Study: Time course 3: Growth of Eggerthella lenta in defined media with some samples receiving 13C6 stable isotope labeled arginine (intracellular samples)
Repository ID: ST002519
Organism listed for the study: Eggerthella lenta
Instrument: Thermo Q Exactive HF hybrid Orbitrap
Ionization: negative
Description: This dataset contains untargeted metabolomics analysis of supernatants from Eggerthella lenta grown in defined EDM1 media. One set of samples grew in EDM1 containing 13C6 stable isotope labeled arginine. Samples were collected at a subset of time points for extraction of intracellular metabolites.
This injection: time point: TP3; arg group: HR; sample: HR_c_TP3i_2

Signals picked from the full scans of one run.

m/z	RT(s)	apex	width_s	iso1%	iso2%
217.058	570	2.9e4	4	-	-
577.193	570	2.9e4	6	-	-
549.191	570	2.5e4	4	-	-
653.188	571	6.3e4	6	-	-
179.083	571	5.1e4	7	-	-
751.165	571	3.1e4	6	-	-
117.042	571	1.5e4	4	-	-
252.039	572	5.3e4	8	-	-
145.098	572	2.7e4	5	-	-
340.097	572	2.1e4	6	-	-
375.079	573	2.0e5	8	-	-
675.170	573	2.2e4	7	-	-
116.931	573	1.8e4	8	-	-
142.944	573	1.7e4	35	-	-
116.037	573	1.5e4	16	-	-
472.052	573	1.4e4	7	-	-
212.016	573	1.4e4	7	-	-
397.061	573	7.3e4	9	-	-
299.083	573	6.5e4	11	-	-
495.038	573	5.9e4	7	-	-
232.000	573	2.6e4	7	-	-
773.147	573	1.5e4	4	-	-
116.921	574	8.9e4	13	-	-
133.014	574	6.1e4	10	-	-
118.927	574	3.9e4	26	-	-
132.946	574	3.2e4	22	-	-
171.911	574	2.2e4	8	-	-
117.042	574	1.6e4	27	-	-
669.010	574	1.5e4	7	-	-
571.033	575	6.7e4	7	-	-
61.998	575	2.1e4	7	-	-
116.906	575	1.9e4	11	-	-
323.033	575	1.5e4	3	-	-
194.999	575	1.3e4	4	-	-
593.015	575	3.7e4	8	-	-
234.076	575	2.3e4	4	-	-
334.002	575	2.2e4	4	-	-
387.973	575	1.8e4	7	-	-
282.030	575	1.7e4	4	-	-
444.820	576	3.8e4	20	-	-
390.871	576	3.0e4	24	37	-
690.992	576	2.3e4	7	-	-
88.988	576	2.0e4	28	-	-
526.975	576	1.5e4	8	-	-
134.943	576	1.4e4	22	-	-
614.997	576	1.3e4	10	-	-
102.020	577	1.3e5	17	-	-
412.883	577	1.3e5	20	-	-
96.960	577	7.6e4	3	-	-
346.843	577	3.4e4	19	-	-
116.997	577	1.4e4	12	-	-
96.987	578	9.7e4	7	-	-
362.876	578	5.3e4	34	26	-
91.020	578	5.2e4	9	-	-
231.997	578	4.0e4	20	-	-
390.901	578	3.3e4	20	-	-
231.918	578	2.7e4	33	-	-
196.951	578	2.4e4	21	-	-
231.943	578	1.7e4	22	-	-
189.940	579	1.9e4	34	-	-
299.919	579	1.4e4	19	-	-
192.929	580	1.5e5	10	-	-
146.924	580	1.1e5	13	-	-
90.934	580	6.7e4	12	-	-
231.869	580	3.2e4	11	-	-
92.929	580	2.7e4	10	-	-
148.939	580	1.8e4	11	-	-
249.942	580	1.6e4	10	-	-
148.919	581	5.0e4	10	-	-
448.816	581	1.3e4	13	-	-
348.843	581	3.7e4	14	-	-
298.867	581	1.8e4	12	-	-
237.898	582	7.7e4	19	-	-
114.934	582	6.9e4	28	-	-
198.894	582	6.6e4	16	-	-
194.900	582	6.4e4	17	-	-
210.963	582	6.2e4	17	-	-
446.821	582	3.9e4	13	-	-
296.872	582	3.7e4	15	-	-
154.905	582	2.8e4	12	-	-
266.882	582	2.2e4	15	-	-
200.890	582	2.1e4	7	-	-
116.952	582	2.1e4	12	-	-
277.869	582	1.4e4	14	-	-
250.866	582	1.3e4	17	-	-
132.868	583	5.0e4	22	-	-
90.988	583	4.9e4	22	-	-
174.947	583	2.0e4	18	-	-
318.854	583	1.9e4	15	-	-
468.803	583	1.9e4	16	-	-
136.863	583	1.4e4	17	-	-
115.897	583	1.4e4	16	-	-
350.839	583	1.3e4	16	-	-
134.865	584	3.5e4	21	-	-
231.866	584	3.3e4	7	-	-
357.044	584	3.2e4	4	-	-
370.826	584	1.7e4	13	-	-
178.884	584	8.9e4	19	-	-
96.960	585	1.8e5	9	-	-
117.929	585	1.4e5	62	-	-
130.051	585	1.4e5	5	-	-
197.895	585	1.2e5	19	-	-
194.906	585	8.8e4	19	-	-
294.872	585	5.4e4	18	-	-
259.859	585	3.1e4	15	-	-
96.973	585	2.7e4	15	-	-
257.857	585	1.4e4	19	-	-
91.020	586	5.2e4	8	-	-
566.780	586	1.7e4	12	-	-
212.131	586	1.6e4	55	-	-
554.824	586	1.3e4	11	-	-
257.046	587	6.8e4	4	-	-
355.023	587	3.0e4	5	-	-
510.860	587	2.5e4	22	-	-
231.870	587	2.3e4	5	-	-
116.906	587	1.5e4	5	-	-
98.949	587	1.4e4	49	-	-
532.842	587	3.0e4	14	-	-
466.802	587	1.6e4	19	-	-
215.877	587	1.4e4	9	-	-
91.008	587	1.3e4	5	-	-
314.906	588	1.8e5	21	-	-
368.825	588	1.6e4	17	-	-
161.914	589	1.3e5	14	-	-
296.820	589	5.0e4	11	23	-
142.975	589	4.4e4	19	-	-
112.937	589	2.8e4	4	-	-
456.847	589	1.8e4	11	-	-
336.888	590	5.5e4	13	-	-
434.865	590	5.2e4	14	-	-
284.916	590	3.9e4	14	-	-
153.869	590	2.8e4	10	-	-
155.866	590	1.9e4	7	-	-
135.895	590	1.3e4	9	-	-
164.957	590	1.4e5	22	-	-
134.895	590	9.8e4	12	-	-
179.892	590	5.4e4	15	-	-
316.854	590	4.8e4	12	-	-
213.880	590	3.3e4	15	-	-
232.945	590	2.6e4	11	-	-
115.943	590	2.0e4	28	-	-
414.831	590	1.9e4	14	-	-
242.900	590	1.4e4	10	-	-
154.928	590	1.3e4	8	-	-
146.966	591	1.1e5	9	-	-
248.922	591	1.0e5	19	13	-
181.947	591	4.8e4	12	-	-
198.918	591	3.0e4	21	-	-
136.892	591	3.0e4	11	-	-
264.882	591	2.2e4	14	-	-
630.819	591	1.5e4	13	-	-
564.779	591	1.5e4	17	-	-
129.976	592	1.3e4	7	-	-
90.988	593	6.1e4	10	-	-
96.952	593	5.4e4	12	-	-
61.980	593	3.5e4	16	-	-
91.000	593	2.0e4	12	-	-
61.998	593	1.9e4	7	-	-
358.976	593	1.2e5	4	-	-
607.079	593	2.5e4	3	-	-
606.075	593	1.9e4	3	-	-
171.911	593	1.8e4	45	-	-
212.018	593	1.7e4	17	-	-
116.931	593	1.6e4	9	-	-
117.021	593	1.6e4	12	-	-
490.890	593	1.4e4	3	-	-
111.020	594	1.6e5	93	-	-
338.942	594	1.5e5	3	10	-
260.999	594	1.4e5	3	-	-
242.027	594	1.1e5	3	-	-
456.954	594	8.9e4	3	-	-
338.989	594	8.2e4	3	-	-
434.971	594	6.0e4	3	-	-
203.943	594	5.8e4	3	-	-
151.984	594	5.0e4	3	-	-
179.056	594	2.3e4	4	-	-
202.929	594	2.1e4	7	-	-
595.036	596	6.0e4	6	-	-
358.965	596	4.3e4	4	-	-
148.044	596	3.4e4	58	-	-
338.980	596	3.1e4	4	-	-
129.936	596	2.5e4	10	-	-
130.051	596	1.7e5	9	-	-
176.917	596	1.2e5	3	-	-
314.877	596	9.0e4	3	-	-
336.859	596	6.3e4	4	-	-
79.957	596	4.6e4	4	-	-
142.929	596	3.6e4	40	-	-
174.937	596	3.0e4	4	-	-
198.881	596	2.5e4	2	-	-
198.918	596	2.4e4	25	-	-
102.932	596	2.3e4	15	-	-
346.824	596	2.0e4	7	-	-
193.070	596	1.6e4	16	-	-
111.947	596	1.3e4	11	-	-
179.883	597	1.8e5	4	-	-
195.927	597	1.6e5	3	-	-
261.836	597	1.4e5	3	-	-
97.959	597	1.3e5	4	-	-
276.842	597	1.0e5	3	-	-
101.934	597	8.8e4	22	-	-
257.845	597	7.9e4	4	-	-
197.886	597	6.6e4	5	-	-
251.904	597	4.7e4	4	-	-
218.905	597	4.6e4	4	-	-
98.939	597	4.1e4	15	-	-
251.868	597	3.3e4	4	-	-
346.814	597	2.8e4	3	-	-
180.883	597	2.4e4	2	-	-
193.898	597	1.8e4	5	-	-
237.888	598	1.9e5	5	-	-
96.943	598	1.7e5	4	-	-
229.937	598	1.7e5	33	7	16
294.862	598	9.1e4	6	-	-
233.930	598	8.6e4	33	-	-
99.926	598	8.5e4	36	-	-
145.924	598	7.9e4	60	12	-
188.942	598	6.1e4	33	-	-
186.934	598	4.2e4	32	-	-
153.869	598	4.0e4	22	-	-
314.886	598	3.6e4	5	-	-
155.866	598	2.6e4	15	-	-
164.948	598	2.6e4	9	-	-
238.888	598	2.5e4	4	-	-
157.931	598	2.3e4	20	-	-
336.869	598	2.1e4	7	-	-
375.059	598	1.8e4	4	-	-
292.914	598	1.6e4	10	-	-
143.952	598	1.6e4	10	-	-
198.885	598	1.3e4	4	-	-
145.927	598	1.3e4	9	-	-
161.914	598	1.3e5	20	-	-
216.854	598	1.3e5	15	-	-
134.895	598	1.1e5	28	-	-
316.844	598	3.3e4	7	-	-
276.852	598	2.5e4	5	-	-
212.134	598	1.6e4	13	-	-
596.039	598	1.4e4	6	-	-
135.895	598	1.4e4	23	-	-
216.919	599	1.2e5	9	-	-
314.896	599	7.5e4	10	-	-
296.820	599	5.0e4	8	-	-
259.849	599	4.9e4	7	-	-
185.947	599	2.8e4	34	-	-
217.854	599	2.8e4	16	-	-
215.869	599	2.7e4	11	-	-
212.020	599	1.5e4	7	-	-
96.953	600	4.1e4	7	-	-
136.892	600	3.8e4	27	-	-
412.872	600	2.6e4	5	-	-
214.859	600	1.4e4	12	-	-
118.051	601	1.4e5	8	-	-
102.020	601	1.3e5	19	-	-
129.056	601	8.8e4	41	-	-
181.938	601	5.8e4	13	-	-
179.892	601	3.6e4	24	-	-
336.878	601	2.4e4	7	-	-
162.914	601	1.7e4	10	-	-
203.937	601	1.5e4	11	-	-
68.014	601	1.3e4	33	-	-
116.921	602	1.3e5	25	-	-
113.926	602	6.9e4	50	-	-
115.899	602	1.9e4	8	-	-
116.951	602	1.9e4	22	-	-
176.936	602	9.8e4	22	-	-
248.922	602	8.8e4	19	-	-
292.924	602	5.9e4	19	-	-
189.932	602	2.4e4	22	-	-
160.976	602	2.2e4	34	-	-
100.926	603	1.3e4	58	-	-
195.906	605	1.7e4	28	-	-
115.943	605	2.1e4	28	-	-
312.005	605	1.5e4	9	-	-
312.998	605	1.4e4	10	-	-
249.922	605	1.4e4	17	-	-
311.002	608	1.4e5	9	-	-
111.020	608	1.1e5	4	-	-
314.906	608	7.8e4	24	-	-
336.888	608	3.8e4	22	-	-
294.872	608	3.5e4	26	-	-
284.916	608	3.4e4	24	-	-
116.931	608	1.8e4	18	-	-
434.866	608	1.7e4	21	-	-
296.872	608	1.4e4	14	-	-
262.922	608	1.4e4	16	-	-
318.854	608	1.3e4	16	-	-
216.929	608	1.3e5	25	-	-
194.906	608	9.6e4	27	-	-
213.880	608	5.1e4	25	-	-
210.950	608	2.2e4	22	-	-
177.903	608	1.6e4	57	-	-
116.921	609	1.4e5	9	-	-
160.936	609	3.7e4	45	-	-
158.979	610	1.6e5	34	-	-
111.020	610	1.3e5	14	-	-
181.947	610	6.2e4	24	-	-
117.919	610	3.7e4	48	-	-
412.884	610	3.5e4	19	-	-
142.929	610	2.8e4	22	-	-
266.883	610	1.4e4	26	-	-
91.007	612	1.9e4	14	-	-
346.843	614	1.7e4	27	-	-
301.906	614	1.5e4	21	-	-
316.854	615	3.8e4	25	-	-
159.979	615	2.0e4	27	-	-
215.877	615	2.0e4	24	-	-
154.928	615	1.5e4	22	-	-
90.989	616	4.0e4	5	-	-
281.872	616	1.3e4	18	-	-
116.906	617	1.5e4	5	-	-
61.998	618	2.6e4	6	-	-
91.020	619	4.4e4	6	-	-
116.951	619	1.7e4	6	-	-
130.051	619	1.4e5	28	-	-
201.906	619	2.1e4	22	-	-
61.979	621	2.7e4	5	-	-
96.952	621	2.5e4	5	-	-
243.900	621	1.8e4	16	-	-
116.905	621	1.5e4	16	-	-
90.987	622	4.7e4	7	-	-
118.051	624	1.2e5	19	-	-
99.926	624	8.8e4	61	-	-
330.871	624	1.4e4	19	-	-
116.952	624	1.3e4	22	-	-
61.980	625	2.4e4	16	-	-
96.953	625	2.2e4	11	-	-
115.898	625	1.4e4	10	-	-
90.988	627	4.9e4	11	-	-
96.988	628	2.0e4	27	-	-
248.910	630	3.8e4	40	-	-
243.918	630	1.5e4	30	-	-
378.824	630	1.4e4	29	-	-
278.899	631	3.2e4	31	-	-
175.000	632	1.8e4	14	-	-
300.881	632	1.4e4	30	-	-
78.959	632	1.2e5	8	-	-
226.928	632	7.9e4	39	-	-
175.960	633	5.0e4	37	-	-
146.961	633	3.6e4	11	-	-
174.914	633	2.0e4	17	-	-
316.897	634	1.8e4	49	-	-
78.959	635	1.1e5	2	-	-
130.051	635	1.4e5	14	-	-
118.051	635	1.2e5	6	-	-
242.944	635	5.6e4	51	-	-
91.019	635	4.9e4	8	-	-
304.914	635	4.8e4	26	-	-
310.880	635	2.5e4	23	-	-
294.915	635	2.0e4	38	-	-
223.909	635	1.6e4	28	-	-
163.897	636	3.2e4	36	-	-
346.887	636	1.6e4	32	-	-
129.936	638	2.2e4	49	-	-
378.868	638	1.5e4	28	-	-
208.917	639	2.6e4	29	-	-
372.902	639	2.0e4	22	-	-
176.960	639	1.9e4	34	-	-
164.927	639	1.8e4	37	-	-
91.007	640	1.8e4	18	-	-
118.051	641	1.0e5	3	-	-
78.959	641	1.0e5	22	-	-
132.868	641	8.6e4	23	-	-
178.949	641	3.4e4	35	-	-
388.874	641	1.7e4	48	-	-
174.926	642	2.8e4	48	-	-
174.915	642	1.9e4	10	-	-
310.931	643	1.7e4	34	-	-
326.853	643	2.1e4	42	-	-
102.020	644	1.0e5	71	-	-
129.056	644	8.3e4	25	-	-
394.840	644	1.5e4	57	-	-
118.051	645	1.2e5	10	-	-
96.960	645	7.1e4	13	-	-
116.921	645	5.3e4	22	-	-
320.887	645	4.7e4	48	-	-
90.987	647	4.2e4	16	-	-
202.929	649	3.8e4	68	-	-
61.980	649	2.0e4	6	-	-
91.019	652	4.1e4	3	-	-
117.043	653	1.3e4	38	-	-
239.903	656	2.7e4	21	-	-
130.051	658	1.3e5	14	-	-
78.959	658	9.4e4	7	-	-
285.909	658	3.1e4	22	-	-
117.021	659	1.3e4	6	-	-
96.988	660	1.5e4	20	-	-
61.979	664	2.5e4	10	-	-
96.952	664	1.6e4	8	-	-
146.961	665	1.5e4	11	-	-
146.961	666	1.5e4	18	-	-
100.934	667	7.7e4	18	-	-
174.953	667	1.4e4	10	-	-
129.056	668	9.0e4	27	-	-
116.072	672	1.0e5	79	-	-
78.959	672	9.2e4	5	-	-
90.988	673	4.4e4	16	-	-
146.933	673	1.4e4	37	-	-
130.051	677	1.4e5	26	-	-
118.051	677	1.1e5	22	-	-
78.959	677	7.9e4	10	-	-
